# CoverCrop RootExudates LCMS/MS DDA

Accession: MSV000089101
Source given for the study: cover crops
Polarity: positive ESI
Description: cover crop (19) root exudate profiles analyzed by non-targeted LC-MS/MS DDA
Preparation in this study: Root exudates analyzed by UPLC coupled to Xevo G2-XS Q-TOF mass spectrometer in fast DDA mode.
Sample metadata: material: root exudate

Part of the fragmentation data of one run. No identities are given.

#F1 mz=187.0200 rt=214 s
81.0816 4
89.0384 7
104.0525 7
114.0340 15
114.0395 12
116.0507 28
131.0610 27
131.0702 8
132.0437 37
132.0671 3
135.0109 5
141.0426 100
141.0496 60
142.0461 11
142.0534 10
159.0621 11
159.0691 5
169.0379 20
169.0459 14
170.0486 4
170.0723 4
171.1200 4

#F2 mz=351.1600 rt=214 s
110.0723 8
133.0718 16
136.0444 8
139.0838 8
140.1128 7
156.0719 11
173.0725 8
177.0650 14
191.0836 23
195.0800 10
197.1310 13
206.0963 9
220.1483 13
224.0938 12
226.1484 8
233.0937 38
251.1032 42
259.1138 10
269.1133 100
270.1173 30
287.1111 8
293.0959 8

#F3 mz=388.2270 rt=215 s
88.0490 5
89.0602 100
90.0613 6
90.0688 5
101.0180 6
111.9906 5
112.1114 6
131.0669 6
133.0878 94
134.0928 8
173.1013 10
203.0555 5
203.1342 5
226.0632 7
245.0616 5
247.1452 9
271.0860 6
310.1663 5
326.0369 9
353.0474 12
354.1869 5
371.2097 5

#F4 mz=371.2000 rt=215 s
89.0580 26
89.0639 29
96.0818 10
111.0448 6
112.1160 6
114.0911 100
117.0569 7
132.1019 11
133.0861 23
140.0827 10
182.1606 8
206.1168 12
210.1486 57
210.1581 30
212.1759 9
226.1414 8
228.1610 99
239.1644 7
246.0346 8
250.1931 7
268.0666 7
354.1914 6

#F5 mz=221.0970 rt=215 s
83.0891 8
93.0447 13
95.0639 24
97.0419 14
104.0587 7
105.0747 9
121.0396 100
121.0799 8
122.0222 33
122.0290 35
122.0601 8
128.0517 20
139.0506 77
140.0362 11
146.0627 8
147.0087 7
175.0484 10
176.1136 9
187.1246 8
194.0860 8
203.0409 8
203.1257 14

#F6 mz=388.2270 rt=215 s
86.0967 3
89.0598 66
90.0605 3
90.0668 3
97.0319 2
133.0868 100
134.0874 4
147.0253 8
177.1124 14
177.1219 3
186.0883 3
200.9795 3
241.0725 3
265.1148 3
307.0886 3
307.1541 3
313.1368 5
328.0944 3
330.0063 2
347.1356 3
353.0424 3
370.1834 3

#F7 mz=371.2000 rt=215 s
89.0616 83
100.1100 5
114.0907 94
114.0963 33
128.0708 7
133.0852 10
133.0972 8
163.0534 5
182.1594 11
183.0437 5
209.1665 5
210.1516 46
227.1720 8
228.1593 100
228.1754 14
245.1794 8
271.0795 7
308.0744 10
313.1957 5
335.0207 6
340.1100 5
371.1994 7

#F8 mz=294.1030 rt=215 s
135.0925 2
177.0188 100
178.0236 3
178.0337 4
191.0728 3
194.0466 11
209.0585 2
212.0577 4
213.0504 3
276.1240 15
276.1426 5
276.1967 3
277.1332 3

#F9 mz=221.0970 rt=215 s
80.0535 7
83.0844 5
93.0450 8
94.0630 7
97.0420 5
112.0147 6
121.0380 100
121.0471 18
122.0209 15
122.0277 24
122.0864 11
128.0494 5
132.1519 5
135.0162 7
139.0483 40
139.0576 20
140.0403 20
140.0576 14
147.0159 7
164.0297 7
167.0690 8
192.0635 5

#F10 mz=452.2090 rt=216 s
112.1138 7
171.0420 4
205.0831 5
216.0804 6
238.1266 16
263.0771 9
280.2074 8
289.0591 5
291.0246 6
310.0544 9
324.1937 7
335.1185 7
337.0745 5
337.1739 9
352.2211 100
352.2455 5
353.2335 37
364.1216 9
379.2310 4
408.2548 9
434.1525 5
435.2314 6

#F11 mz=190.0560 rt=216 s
89.0385 13
91.0550 21
96.0082 9
108.0811 100
116.0506 17
116.0667 8
117.0567 30
117.0755 14
121.0916 14
128.0870 7
131.0933 9
135.0995 13
142.0802 10
144.0419 11
146.0560 8
147.0474 13
147.0553 21
158.1059 12
161.0448 7
171.0625 10
175.0295 7
176.0933 9

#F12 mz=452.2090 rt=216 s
103.0436 14
122.0728 29
123.0540 14
136.0686 13
149.0718 15
195.1205 11
247.1541 10
252.2040 14
258.8211 15
264.0771 21
308.0566 11
344.6705 16
352.2232 100
353.2257 16
369.1591 22
393.2151 11
408.2569 12
416.0621 12
417.2210 20
434.1513 11
435.2228 18
452.2117 11

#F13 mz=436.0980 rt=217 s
78.0357 3
106.0306 5
123.0452 4
124.0345 4
124.0399 13
151.0395 100
152.0428 5
152.0495 4
176.1107 5
244.0957 3
245.1050 3
265.0836 4
268.0899 3
290.0734 3
347.1227 3
347.1517 4
348.1166 6
348.1290 9
349.1216 6
359.1198 3
419.1878 4
420.1970 3

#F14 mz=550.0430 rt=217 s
118.0697 4
127.0382 2
127.0560 2
147.0217 32
147.0285 12
148.0195 2
162.0379 100
163.0390 8
281.1544 3
320.0869 5
333.1983 4
339.0619 3
351.0663 3
393.2332 3
404.0490 3
405.2489 3
407.0065 3
445.1874 2
446.1457 2
450.2136 2
485.7082 3
515.0533 2

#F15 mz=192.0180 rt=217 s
91.0530 16
91.0592 16
101.0404 32
103.0541 7
105.0335 8
117.0586 33
118.0647 54
128.0501 100
129.0546 13
130.0635 41
130.0714 20
131.0658 15
131.0747 15
131.0827 8
133.0219 15
133.0425 6
134.0675 6
147.0565 8
151.0549 8
159.0656 12
162.0369 10
177.0292 9

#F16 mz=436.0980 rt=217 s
124.0386 19
125.0476 14
125.0675 14
151.0405 100
152.0444 28
172.1519 10
176.1092 14
250.0681 18
257.0672 14
261.1227 14
274.1588 14
291.0738 12
293.0879 13
322.1517 12
337.1531 12
348.1223 64
348.1396 28
349.1325 14
418.2149 23
419.1970 36
419.2226 18
436.0982 17

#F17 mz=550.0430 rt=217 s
97.0338 3
101.0174 5
128.0558 3
142.1233 3
147.0230 27
147.0323 16
162.0376 100
210.1538 3
230.0267 5
295.1192 6
300.1200 3
321.0249 3
323.1030 4
367.0974 3
389.1096 3
397.1989 3
404.0671 5
418.1088 3
435.0502 3
471.0663 3
507.2090 3
516.1160 6

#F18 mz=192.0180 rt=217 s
68.9470 5
68.9800 9
91.0545 21
95.0562 5
101.0358 14
101.0422 14
103.0551 8
117.0596 40
118.0655 88
119.0659 6
121.0273 6
128.0499 94
130.0670 100
131.0717 37
133.0508 20
145.0378 7
147.0543 8
158.0594 11
161.0391 6
162.0389 13
163.0466 10
177.0275 11

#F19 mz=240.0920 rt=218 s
70.0293 23
83.0833 11
83.0887 13
92.0477 16
92.0532 9
98.0216 7
113.0170 18
128.1124 8
134.0943 18
134.1005 28
135.0982 11
140.0387 10
149.0268 11
152.1076 100
155.0718 9
159.0202 34
159.0285 17
164.0520 10
180.1024 9
206.0592 7
213.1687 12
232.1522 8

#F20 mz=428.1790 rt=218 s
86.0986 6
104.1063 26
104.1124 18
125.0005 3
184.0747 100
185.0861 2
245.1568 3
346.0663 2
410.1999 6
411.1955 4

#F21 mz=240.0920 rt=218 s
56.0549 10
68.0430 14
70.0288 36
85.0422 14
98.0242 47
100.0488 14
112.0321 11
113.0178 15
113.0228 17
125.0227 16
134.0997 18
134.1087 11
141.0100 10
152.1066 100
159.0155 10
159.0256 61
162.0708 10
180.1081 12
195.0635 10
195.0956 18
222.1145 11
223.0521 11

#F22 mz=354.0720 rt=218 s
83.0857 7
99.0471 6
131.0278 8
131.0713 12
131.1271 6
132.0794 7
140.0732 9
160.9231 12
162.0377 13
166.0615 8
182.1526 17
192.0479 100
192.0583 32
193.0457 8
193.0603 8
203.0743 6
208.1478 6
237.0536 11
254.8721 10
255.0753 7
264.0760 6
285.1096 6

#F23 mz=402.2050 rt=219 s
87.0481 17
89.0554 15
89.0639 25
103.0394 100
103.0761 17
131.0737 16
133.0384 12
133.0899 54
143.0857 23
150.0684 11
193.1271 13
216.1475 17
224.1002 12
225.1632 38
287.0909 19
305.1203 13
358.1338 15
384.0894 15
384.1097 17
384.1895 20
385.1153 12
402.2029 17

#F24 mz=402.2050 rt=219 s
86.1014 13
87.0493 11
89.0621 38
95.0770 11
103.0392 100
118.0734 11
128.1073 11
131.0694 14
133.0880 13
144.0196 11
171.0361 15
171.1161 11
245.2023 13
247.0815 14
264.0836 18
274.9976 14
277.0962 11
349.0465 11
384.1346 15
384.1572 34
385.0663 18
385.2024 12

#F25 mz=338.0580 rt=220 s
119.0369 5
132.0415 4
136.0443 19
138.0573 6
138.0672 3
154.0424 4
166.0556 100
167.0548 3
170.0256 20
171.0257 5
171.0378 11
187.0242 9
202.0511 92
203.0504 5
210.0424 59
210.0513 16
211.0486 6
225.0819 13
252.0392 3
261.1349 3
261.1501 5
291.9779 3

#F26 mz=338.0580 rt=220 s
100.1170 3
134.0303 3
136.0414 14
136.0477 9
138.0560 5
138.0667 3
166.0550 100
167.0539 4
170.0235 9
171.0352 4
175.0020 3
187.0293 4
194.0529 2
202.0498 21
203.0533 4
210.0466 59
211.0436 5
212.0574 3
225.0905 4
256.0539 6
264.1253 5
321.2018 4

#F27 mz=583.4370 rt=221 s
70.9944 41
127.0489 92
227.1828 44
244.2062 65
261.0991 45
293.1187 64
335.0605 53
340.2615 100
350.1180 83
359.2133 41
379.1871 43
387.0679 56
395.1943 56
413.0319 59
434.1230 39
439.1755 59
475.2328 41
502.1248 47
524.1946 41
524.2112 60
560.7631 55
566.2012 41

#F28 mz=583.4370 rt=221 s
191.1135 30
214.1448 30
217.0640 33
242.1812 69
298.1854 32
321.1874 30
341.1788 27
376.0888 30
442.1725 43
442.6855 100
484.3447 38
487.5376 48
502.0945 34
503.7011 29
534.7546 68
535.7408 33
536.5631 34
560.6407 44
565.3121 47
566.2001 31
566.4299 39
567.2265 38

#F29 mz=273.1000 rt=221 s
83.0947 58
97.0788 55
114.0863 28
116.0646 40
128.1121 32
137.1181 34
141.0510 39
158.1042 34
161.0655 45
164.0669 27
173.0581 48
174.0630 30
175.0874 100
182.0714 34
185.0456 32
186.0634 34
190.0225 27
191.0532 37
191.0831 71
211.0786 46
227.0822 40
256.0622 52

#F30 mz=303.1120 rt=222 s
107.0673 17
138.0262 7
151.1164 6
154.0474 8
171.0573 7
187.0923 10
196.0600 8
203.0258 7
204.0412 16
205.0497 22
210.0580 8
212.0914 12
216.9758 6
221.0581 9
228.1077 6
231.0741 7
239.1242 7
245.1326 100
245.1493 87
246.0763 6
246.1408 13
285.0457 10

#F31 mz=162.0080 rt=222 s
77.0415 7
89.0380 14
90.0411 7
91.0518 11
91.0568 8
91.0639 14
101.0388 31
105.0742 5
116.0505 41
117.0589 30
117.0685 7
118.0646 47
118.0723 14
119.0613 5
128.0507 100
129.0508 9
129.0592 11
130.0655 55
134.0617 5
135.0352 12
144.0449 26
146.1003 5

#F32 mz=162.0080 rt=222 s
65.0403 5
77.0390 7
91.0494 5
91.0569 15
92.0530 11
101.0370 28
101.0453 15
116.0450 6
116.0508 24
117.0535 14
117.0617 35
118.0657 57
118.0754 10
119.0720 5
120.0540 7
128.0512 100
129.0522 9
129.0585 11
130.0667 15
133.0122 5
144.0386 9
144.0483 15

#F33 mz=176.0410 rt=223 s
77.0383 28
89.0409 22
91.0537 66
101.0426 17
103.0530 23
103.0628 22
104.0497 33
104.0566 25
115.0421 34
115.0570 27
117.0601 45
118.0635 22
128.0496 87
129.0625 15
130.0660 26
133.0530 100
135.1046 16
143.0354 30
143.0437 16
146.0570 13
158.0633 38
161.0511 36

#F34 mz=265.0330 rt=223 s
132.0515 2
152.0581 4
153.0703 16
165.0717 24
166.0581 4
166.0728 4
166.0807 2
171.0776 7
171.0858 4
181.0622 3
183.0849 5
199.0319 100
200.0346 5
200.0408 3
217.0360 3
217.0461 3
247.0686 3

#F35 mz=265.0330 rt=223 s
120.0801 4
120.0895 3
129.0753 6
138.0314 2
152.0610 6
152.0715 4
153.0710 18
165.0703 21
165.0815 4
166.0678 2
166.0790 6
168.0577 3
171.0718 3
171.0852 6
181.0657 3
183.0819 3
183.1190 4
199.0322 100
200.0307 4
200.0409 8
211.0316 10
247.0537 4

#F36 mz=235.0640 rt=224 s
81.0368 6
94.0634 13
96.0917 18
97.0812 8
120.0901 14
121.0163 13
122.9675 7
131.0470 12
134.0977 16
135.0590 100
146.0935 11
148.9541 10
153.0697 24
153.1147 7
171.0634 9
173.0737 7
175.0543 16
175.1600 11
189.0612 13
208.0924 7
215.0280 12
218.0855 11

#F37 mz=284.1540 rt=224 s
79.0588 8
81.0654 8
91.0518 10
107.0853 14
111.0465 8
135.0823 59
137.0598 15
137.0684 13
137.1011 8
152.0822 27
152.0924 25
163.0743 9
166.0289 10
179.1095 15
208.1078 8
212.0749 9
222.0916 8
225.1059 33
225.1175 100
226.1218 17
240.0745 24
266.2030 8

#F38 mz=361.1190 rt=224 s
81.0372 21
120.0823 31
161.9958 20
187.0631 44
191.0020 37
191.0673 31
193.0006 39
198.1413 33
231.0798 37
231.0908 21
232.0890 36
255.1219 24
259.0017 31
261.0814 22
299.0187 28
299.1385 21
299.1489 44
299.1572 22
303.1308 21
303.1462 100
317.1253 52
325.0319 32

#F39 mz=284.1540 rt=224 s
77.0362 5
85.0364 5
91.0565 6
107.0857 5
108.0676 5
127.0367 5
133.0608 6
135.0791 64
136.0710 7
137.0585 33
137.0686 13
151.0677 6
152.0833 50
153.0866 5
163.0762 11
179.1069 9
201.0589 5
212.0889 9
225.1128 100
226.1143 9
228.0170 5
240.0720 13

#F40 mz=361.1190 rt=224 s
86.1026 21
101.0262 16
138.0202 13
167.0561 19
176.0077 22
202.1270 16
205.0442 14
206.0850 17
208.7699 15
231.0895 25
235.1219 13
257.1177 21
261.0847 20
262.1193 15
279.0557 18
279.1442 13
303.1211 14
303.1421 100
307.0366 13
317.0790 14
325.0525 18
344.0986 20

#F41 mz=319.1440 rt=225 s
111.0849 10
117.0637 9
143.0421 15
147.0060 9
159.0323 100
159.0502 16
160.0792 14
174.0543 65
174.0647 21
189.0091 19
189.0895 10
202.0826 12
204.0286 9
219.0852 14
220.0974 9
228.0571 10
237.1667 14
261.0237 21
274.0282 9
290.0525 10
301.1596 17
302.2127 9

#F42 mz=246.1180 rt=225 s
70.0334 17
71.0699 17
124.0494 18
132.0409 19
135.0529 26
143.0068 15
144.0782 15
145.0358 22
148.0333 63
159.0808 28
164.1124 100
165.0655 21
165.0800 15
200.1033 20
200.1482 64
201.0761 18
201.1583 15
204.9723 18
214.1591 21
228.0869 17
228.1448 19
230.1380 19

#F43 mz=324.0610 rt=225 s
83.0874 4
85.0290 5
112.1139 6
112.1220 9
114.0952 4
121.1037 4
127.0782 8
128.0504 13
137.0593 6
147.0751 7
158.0703 5
162.0396 100
224.0889 4
235.0676 5
237.0476 8
241.0869 4
242.0452 5
242.0624 14
247.1058 5
266.0594 9
279.0305 4
297.0779 5

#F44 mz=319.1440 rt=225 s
118.0639 11
119.0651 10
122.0388 11
132.0746 10
134.1036 11
143.0384 10
159.0338 44
163.0080 15
174.0568 100
177.0769 10
184.0773 9
195.0621 13
201.0789 9
202.1005 9
203.0242 11
213.0531 14
220.1052 23
230.1817 12
238.0395 10
238.1159 11
238.1527 12
283.1992 9

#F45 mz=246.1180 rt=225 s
55.0537 42
95.0914 47
100.0359 47
104.0531 41
117.0375 65
120.0809 48
132.0443 80
139.0468 41
147.0554 48
147.1006 40
148.1177 100
149.0271 37
159.1060 40
162.0675 38
164.1032 54
165.1048 41
182.1337 58
200.1324 57
200.1512 55
229.1161 47
229.1475 58
231.0906 64

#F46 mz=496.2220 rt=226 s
149.0605 4
325.1096 35
326.1129 7
350.1067 5
351.0880 15
366.1368 3
397.1790 9
407.1603 7
408.1467 58
409.1479 7
422.1785 4
425.1735 17
478.2340 49
479.2206 100
480.2230 16

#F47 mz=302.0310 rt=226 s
172.0615 7
198.0746 7
199.0860 8
203.0340 7
212.0827 6
215.0148 20
215.0282 6
216.0186 6
230.0390 23
231.0443 7
241.0303 47
242.0354 10
243.0489 11
245.1414 10
256.0551 68
258.0704 12
259.0454 7
274.0644 19
284.0529 8
287.0367 100
288.0355 6
288.0463 12

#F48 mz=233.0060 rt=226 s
106.0629 3
164.9962 2
168.0583 57
169.0619 5
187.0321 3
215.0266 100
215.1053 2
216.0343 11

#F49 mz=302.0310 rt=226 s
184.0560 3
184.0695 4
199.0898 7
212.0815 6
215.0152 28
230.0302 4
230.0406 12
241.0330 62
242.0385 16
243.0465 7
245.1395 5
246.0717 3
256.0485 26
256.0579 61
257.0562 13
258.0689 7
259.0432 3
274.0668 23
274.0803 5
284.0531 7
287.0364 100
288.0472 10

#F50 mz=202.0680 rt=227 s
105.0379 13
105.0720 12
116.0437 13
116.0562 19
118.9967 18
130.0567 12
130.0645 25
131.0649 27
131.0720 18
133.0772 23
141.0443 12
150.0656 24
156.0844 12
157.0741 80
157.0812 100
159.0801 51
160.0774 14
160.0845 11
169.0583 11
170.0674 11
173.1118 13
184.0840 35

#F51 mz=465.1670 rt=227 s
130.0677 8
164.0885 8
177.0556 8
178.1243 7
212.0689 8
237.0780 7
258.0638 11
264.0963 7
282.1599 13
289.1056 8
290.1155 12
325.1469 7
339.1876 7
349.1907 10
366.2291 17
368.2055 8
403.0993 10
407.1851 100
407.2051 8
418.1529 13
421.3095 8
429.0730 8

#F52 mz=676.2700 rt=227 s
207.0631 38
217.0861 34
245.1265 39
245.2185 28
339.1500 28
340.2132 29
351.0967 50
353.0549 37
353.6870 67
360.0649 28
393.0537 35
477.1323 85
514.2267 48
561.0947 29
562.8805 29
596.1836 24
631.0463 38
656.7072 31
658.1125 45
660.2702 59
667.8661 38
669.2784 100

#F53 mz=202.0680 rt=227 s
106.0656 8
107.0733 10
115.0599 9
116.0512 8
120.0823 10
121.0871 7
128.0650 10
131.0593 7
132.0720 8
133.0742 17
133.0812 13
139.0064 7
142.0525 21
157.0773 100
158.0794 12
159.0746 22
159.0816 16
160.0910 19
169.0643 9
169.0713 7
177.0553 8
184.0927 18

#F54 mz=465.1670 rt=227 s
112.1128 15
116.0422 17
127.0709 11
132.0695 15
300.2529 22
307.1252 10
311.0662 13
311.1515 15
338.2013 15
347.1055 12
347.1838 11
359.0172 12
364.1872 17
364.9918 14
401.3423 12
404.1874 21
407.1903 100
408.1914 12
447.2001 22
448.1794 16
448.2184 12
459.0817 10

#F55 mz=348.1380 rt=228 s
70.0647 3
86.0697 7
87.0766 7
87.0817 11
112.0865 7
114.0997 3
131.0380 3
159.0318 32
174.0570 100
175.0592 10
175.0931 3
201.0958 5
201.1037 3
202.1038 3
203.0367 3
207.0736 7
237.0895 3
249.0971 4
267.1032 5
273.1244 3
273.1650 3
289.1639 5

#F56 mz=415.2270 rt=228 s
87.0426 14
89.0609 100
109.0805 6
114.0902 14
126.0251 6
127.0735 6
133.0799 26
133.0881 56
133.0995 12
135.0968 7
143.0120 6
150.0959 9
162.0904 8
165.0590 6
246.1171 6
279.0902 6
297.0466 7
300.0513 9
350.0293 10
356.0222 9
356.0709 7
397.1420 11

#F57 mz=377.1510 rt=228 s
116.0152 12
120.0535 9
141.0738 12
141.1250 10
178.0959 10
187.1011 9
208.1222 10
216.0934 16
221.0563 10
238.9279 10
242.0711 9
246.0558 9
246.1150 11
252.1598 10
262.1543 10
271.0649 12
278.0706 12
309.2328 9
313.1480 9
319.1754 100
346.1371 11
377.1513 9

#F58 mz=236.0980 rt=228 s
107.0520 8
108.0456 59
125.0408 7
128.0493 9
134.0362 7
136.0408 100
136.0745 9
137.0445 7
141.0753 7
147.0667 9
150.9605 10
151.0470 14
155.0715 8
160.9797 12
176.0408 9
177.0233 9
177.0657 17
191.1207 15
218.1432 7
218.1659 11
221.9979 7
236.0947 9

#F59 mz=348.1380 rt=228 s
59.0482 2
70.0650 3
86.0671 3
86.0712 9
87.0793 27
112.0828 3
113.1022 4
144.0432 3
159.0327 35
170.1020 2
174.0551 100
175.0595 9
175.1279 2
201.1037 7
207.0806 2
218.1032 2
237.0933 4
249.0896 4
289.1517 2
320.0750 3

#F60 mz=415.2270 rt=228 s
89.0604 100
89.0661 21
131.0488 9
131.0800 9
133.0852 51
146.0753 15
173.1376 7
220.8428 7
225.0739 7
243.1757 7
255.1198 9
263.0614 17
283.0278 9
290.0613 10
298.0714 7
316.8234 7
339.0233 8
345.1001 9
352.2155 6
355.1881 7
380.0646 9
398.2286 7

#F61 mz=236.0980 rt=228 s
81.0702 9
91.0532 7
95.0654 13
96.0801 15
104.9641 6
107.0743 8
108.0449 46
108.0504 32
109.0417 12
119.0903 9
122.1051 9
133.0668 8
136.0425 100
138.9594 7
149.0707 7
154.0498 12
177.0686 7
190.0780 10
193.0742 10
208.1182 8
218.1219 11
230.1856 8

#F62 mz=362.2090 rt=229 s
70.0642 100
96.0460 57
122.0228 86
127.0382 69
157.1212 81
162.0367 86
163.1213 56
167.1145 84
181.0740 51
204.1637 51
220.0978 70
230.1494 61
244.0878 76
248.1383 77
261.1548 51
262.1562 57
265.0211 80
297.0235 83
327.0957 53
327.2062 79

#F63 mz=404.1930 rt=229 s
97.0671 9
126.0556 60
190.1347 12
208.1290 36
226.1524 7
244.1621 7
268.1250 13
286.1390 14
287.0533 7
304.1355 11
322.0644 11
322.1048 9
343.1645 9
343.1789 19
368.2027 53
368.2214 31
369.2169 32
377.2879 7
386.2155 100
387.1815 9
387.2013 7
387.2244 13
